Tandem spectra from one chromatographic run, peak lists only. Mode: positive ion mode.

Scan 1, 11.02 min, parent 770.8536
peak_mz, Intensity
124.9944, 25
146.9794, 132
158.9577, 168
184.0699, 496
185.0751, 33
200.9435, 25
226.9501, 999
227.9564, 28
294.9378, 160
362.9242, 146
363.9304, 26
430.9085, 60
484.4619, 33
498.8908, 29
563.5008, 27
564.5137, 23
585.4979, 53
586.4479, 21
586.4974, 23
768.5652, 26

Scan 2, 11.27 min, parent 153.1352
peak_mz, Intensity
96.0728, 55
97.0765, 38
111.0866, 107
125.0996, 73
153.1354, 999

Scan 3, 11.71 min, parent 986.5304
peak_mz, Intensity
146.9752, 123
158.9601, 84
226.9475, 481
294.9377, 110
362.9280, 116
515.9091, 103
577.5239, 94
598.4865, 69
599.4413, 74
599.5045, 186
600.4863, 78
723.4940, 203
724.5082, 170
725.4781, 76
780.5261, 124
780.5593, 94
782.5636, 999
783.4933, 98
783.5677, 450
784.5375, 108
784.5823, 116
832.6000, 117

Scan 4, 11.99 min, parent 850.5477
peak_mz, Intensity
146.9770, 618
158.9575, 61
164.9950, 71
226.9477, 347
227.9471, 58
430.8996, 56
467.2432, 145
577.5074, 192
578.4642, 56
578.5307, 114
597.4816, 69
599.4960, 454
600.4183, 60
600.5089, 230
723.4849, 421
724.3888, 54
724.4733, 188
780.5198, 89
782.4550, 147
782.5629, 999
783.5600, 407
784.5517, 120

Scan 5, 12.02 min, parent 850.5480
peak_mz, Intensity
146.9773, 764
147.9693, 64
158.9565, 89
164.9965, 64
200.9462, 62
226.9493, 383
430.8972, 71
467.2449, 186
478.3275, 75
577.5196, 350
578.5217, 112
599.4963, 426
600.4930, 198
723.4111, 78
723.4929, 637
724.4877, 342
781.5493, 64
782.4257, 85
782.5636, 999
783.5234, 270
783.5709, 603
784.5733, 196

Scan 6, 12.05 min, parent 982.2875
peak_mz, Intensity
146.9722, 273
167.0543, 233
226.9485, 541
239.0962, 432
240.0972, 236
241.0908, 184
299.0540, 510
300.0666, 277
301.0620, 223
355.0657, 379
356.0592, 199
359.0269, 317
360.0306, 152
362.9286, 243
429.0852, 220
430.9117, 268
503.1181, 237
599.5037, 290
723.4847, 412
782.4944, 261
782.5648, 999
783.5854, 259

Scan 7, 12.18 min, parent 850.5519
peak_mz, Intensity
146.9324, 37
146.9773, 798
164.9915, 52
184.0705, 49
226.9473, 74
441.2262, 42
577.5196, 261
578.5134, 90
579.5194, 38
597.4734, 38
599.3867, 43
599.4996, 593
600.5002, 213
722.4851, 50
723.4957, 571
724.4967, 254
725.4872, 43
780.5551, 49
782.5641, 999
783.5713, 493
784.5051, 44
784.5655, 166

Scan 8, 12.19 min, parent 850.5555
peak_mz, Intensity
146.9783, 790
164.9891, 56
184.0683, 34
226.9379, 30
467.2558, 31
577.5169, 206
578.5256, 66
579.5309, 39
597.4821, 39
599.4988, 453
600.5051, 229
601.5079, 58
721.4775, 41
723.4088, 72
723.4910, 563
724.4980, 196
725.5021, 46
780.5542, 47
782.5671, 999
783.4581, 47
783.5669, 419
784.5723, 90

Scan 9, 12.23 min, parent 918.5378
peak_mz, Intensity
146.9776, 551
158.9629, 38
164.9888, 45
200.9530, 37
226.9501, 230
362.9256, 67
378.9096, 45
467.2557, 33
577.4434, 29
577.5137, 119
578.5322, 51
599.4977, 299
600.4940, 100
601.4962, 67
721.4742, 43
723.4874, 384
724.4949, 206
725.5104, 55
780.5406, 44
782.5658, 999
783.5699, 398
784.5700, 149

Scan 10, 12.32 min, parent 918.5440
peak_mz, Intensity
146.9796, 696
147.9847, 72
200.9504, 77
226.9498, 446
227.9523, 54
310.9275, 87
378.9041, 57
442.8787, 64
446.8948, 59
514.8838, 64
577.5157, 130
599.4982, 420
600.5013, 206
723.5007, 458
724.4963, 244
725.5018, 62
780.5382, 86
782.4346, 77
782.5702, 999
783.5053, 124
783.5696, 501
784.5847, 166

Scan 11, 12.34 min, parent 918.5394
peak_mz, Intensity
146.9781, 737
147.9829, 56
158.9606, 75
226.9022, 55
226.9485, 339
310.9240, 79
378.8633, 66
378.9029, 59
505.3471, 62
514.8615, 58
577.5148, 220
599.3951, 67
599.5040, 520
600.4968, 130
723.4980, 489
724.5063, 265
725.5078, 72
781.5774, 67
782.4821, 171
782.5745, 999
783.5719, 370
784.5670, 163

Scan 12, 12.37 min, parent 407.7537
peak_mz, Intensity
124.9955, 272
134.9834, 137
157.0099, 128
163.0105, 598
170.9818, 173
184.0707, 330
185.0050, 173
189.0048, 284
243.0698, 161
255.0712, 124
255.9957, 175
257.0924, 139
331.2018, 274
333.1533, 137
335.1601, 466
337.1888, 398
347.1896, 242
353.1866, 403
354.1921, 256
355.1900, 999
356.1873, 183
378.2091, 139

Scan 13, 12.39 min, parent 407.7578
peak_mz, Intensity
97.0984, 260
124.9985, 275
163.0099, 874
167.0296, 209
177.0060, 212
181.0242, 216
184.0697, 373
189.0049, 514
203.0160, 316
227.0568, 243
313.1938, 351
327.1692, 218
330.0345, 257
331.2155, 268
335.1667, 533
336.1729, 239
337.1815, 999
339.1730, 210
353.1575, 612
354.1828, 325
355.1884, 871
356.1907, 318

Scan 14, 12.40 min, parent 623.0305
peak_mz, Intensity
267.9412, 49
287.9473, 72
289.9372, 54
291.9431, 64
329.9522, 56
331.9490, 201
351.9627, 121
353.9504, 66
354.9452, 63
393.9722, 207
413.9634, 107
415.9738, 159
455.9968, 163
457.9844, 63
475.9413, 52
476.0021, 146
477.9344, 86
477.9901, 282
540.0047, 858
540.9892, 66
558.0163, 228
623.0313, 999

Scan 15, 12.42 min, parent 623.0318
peak_mz, Intensity
204.9714, 102
274.9269, 83
289.9401, 122
291.9420, 71
331.9491, 185
351.9585, 148
353.9535, 82
373.9586, 115
393.9693, 268
394.9790, 76
413.9713, 145
415.9725, 216
455.9856, 341
457.9799, 140
475.9939, 312
477.9836, 480
478.9875, 84
539.9056, 81
540.0053, 922
541.0091, 85
558.0200, 399
623.0309, 999

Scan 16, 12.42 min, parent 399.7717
peak_mz, Intensity
115.9539, 156
116.9716, 90
124.9963, 70
133.9664, 190
151.9777, 97
163.0158, 104
164.0166, 63
181.0254, 126
184.0732, 123
247.9418, 62
258.0476, 65
311.9490, 65
313.2003, 135
318.9814, 64
321.2058, 94
331.2102, 335
337.1997, 71
339.2164, 999
340.2295, 259
341.2151, 61
357.2257, 467
358.2308, 135

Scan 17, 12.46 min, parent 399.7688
peak_mz, Intensity
107.0823, 69
115.9526, 137
124.9951, 83
133.9648, 241
147.9535, 73
151.9539, 78
151.9786, 155
163.0088, 203
184.0605, 94
224.1015, 70
240.0983, 130
319.1956, 99
321.2049, 116
331.2064, 213
332.2213, 91
337.2054, 68
339.2202, 999
340.2257, 246
341.2159, 105
357.2372, 602
358.2335, 115
380.2415, 69

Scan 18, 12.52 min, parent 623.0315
peak_mz, Intensity
245.9346, 54
248.9829, 48
287.9431, 48
289.9440, 64
290.9279, 56
331.9540, 128
333.9485, 71
351.9616, 88
353.9568, 51
393.9726, 237
413.9749, 139
415.9731, 160
455.9847, 174
457.9927, 79
475.9931, 247
477.9883, 400
540.0070, 999
541.0056, 112
557.9369, 50
558.0196, 303
559.0172, 47
623.0346, 985

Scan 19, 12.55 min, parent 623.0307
peak_mz, Intensity
289.9371, 57
290.9241, 44
291.9268, 45
331.9521, 85
333.9501, 52
351.9594, 88
353.9534, 50
373.9586, 36
393.9700, 210
411.9865, 37
413.9732, 148
415.9722, 131
455.9873, 236
457.9849, 65
475.9923, 184
477.9902, 356
478.9772, 43
540.0070, 949
541.0065, 105
558.0202, 303
559.0063, 36
623.0311, 999

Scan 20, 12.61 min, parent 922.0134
peak_mz, Intensity
129.0987, 53
252.8978, 57
301.0748, 60
301.1425, 127
304.1173, 53
533.3201, 70
545.8965, 60
622.0121, 105
623.0445, 85
651.0379, 51
677.9786, 53
687.6002, 49
705.9872, 59
762.2959, 61
789.9939, 49
922.0103, 999

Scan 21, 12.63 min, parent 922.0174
peak_mz, Intensity
132.9951, 47
301.1217, 64
355.0691, 54
461.1783, 46
622.0406, 105
623.0594, 56
922.0103, 999

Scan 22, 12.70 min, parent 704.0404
peak_mz, Intensity
184.0701, 123
312.3798, 55
355.0518, 54
429.8935, 51
433.8794, 54
448.7188, 63
498.8217, 57
572.7842, 51
614.2870, 59
643.9002, 55
644.0001, 999
645.0130, 149
647.2071, 52

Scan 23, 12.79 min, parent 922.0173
peak_mz, Intensity
175.0374, 42
301.1502, 109
476.7697, 42
593.9628, 42
922.0049, 999

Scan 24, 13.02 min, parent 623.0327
peak_mz, Intensity
289.9453, 70
291.9408, 44
311.9439, 36
329.9565, 41
331.9517, 99
333.9418, 36
351.9574, 103
353.9542, 40
373.9577, 44
393.9707, 200
395.9667, 36
413.9720, 108
415.9723, 118
455.9864, 193
457.9850, 66
475.9926, 195
477.9883, 371
478.9877, 46
540.0054, 887
541.0089, 114
558.0181, 290
623.0323, 999

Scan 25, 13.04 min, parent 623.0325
peak_mz, Intensity
125.9879, 47
269.9368, 48
274.9375, 42
289.9454, 67
291.9384, 41
331.9525, 98
351.9559, 84
353.9520, 57
373.9625, 41
393.9708, 223
395.9663, 49
413.9803, 110
415.9739, 136
455.9877, 143
457.9804, 60
475.9906, 232
477.9886, 367
478.9867, 43
540.0074, 999
541.0065, 136
558.0168, 322
623.0313, 954

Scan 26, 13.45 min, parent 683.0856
peak_mz, Intensity
229.0060, 40
253.8792, 39
415.9628, 51
429.0741, 41
477.9880, 38
540.0087, 83
621.9294, 114
622.0294, 999
622.9809, 60
623.0316, 130

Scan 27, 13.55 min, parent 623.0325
peak_mz, Intensity
287.9487, 51
289.9430, 88
290.9257, 48
311.9470, 49
329.9559, 51
331.9530, 109
351.9636, 92
353.9533, 49
373.9651, 42
393.9698, 201
413.9768, 137
415.9717, 136
455.9902, 195
457.9808, 53
475.9942, 246
477.9889, 341
478.9920, 55
540.0054, 999
541.0120, 126
558.0168, 309
559.0217, 43
623.0314, 958

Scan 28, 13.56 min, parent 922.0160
peak_mz, Intensity
454.9638, 31
622.0175, 31
644.0063, 34
703.9819, 26
789.9991, 48
922.0109, 999

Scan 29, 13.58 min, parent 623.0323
peak_mz, Intensity
204.9704, 50
287.9459, 46
289.9460, 72
291.9380, 44
329.9613, 49
331.9520, 118
351.9594, 66
352.9476, 42
353.9579, 46
373.9622, 53
393.9698, 243
413.9771, 161
415.9695, 116
455.9900, 202
457.9838, 79
475.9924, 226
477.9890, 405
478.9866, 49
540.0057, 999
541.0061, 136
558.0161, 379
623.0327, 938

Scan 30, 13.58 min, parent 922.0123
peak_mz, Intensity
677.9727, 28
789.9691, 26
922.0093, 999

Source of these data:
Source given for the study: animalia
Acquired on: maXis
Preparation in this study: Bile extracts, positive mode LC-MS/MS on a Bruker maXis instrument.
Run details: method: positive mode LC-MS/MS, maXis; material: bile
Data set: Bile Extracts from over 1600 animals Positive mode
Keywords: Bile Acids, Animals, Bile Salts
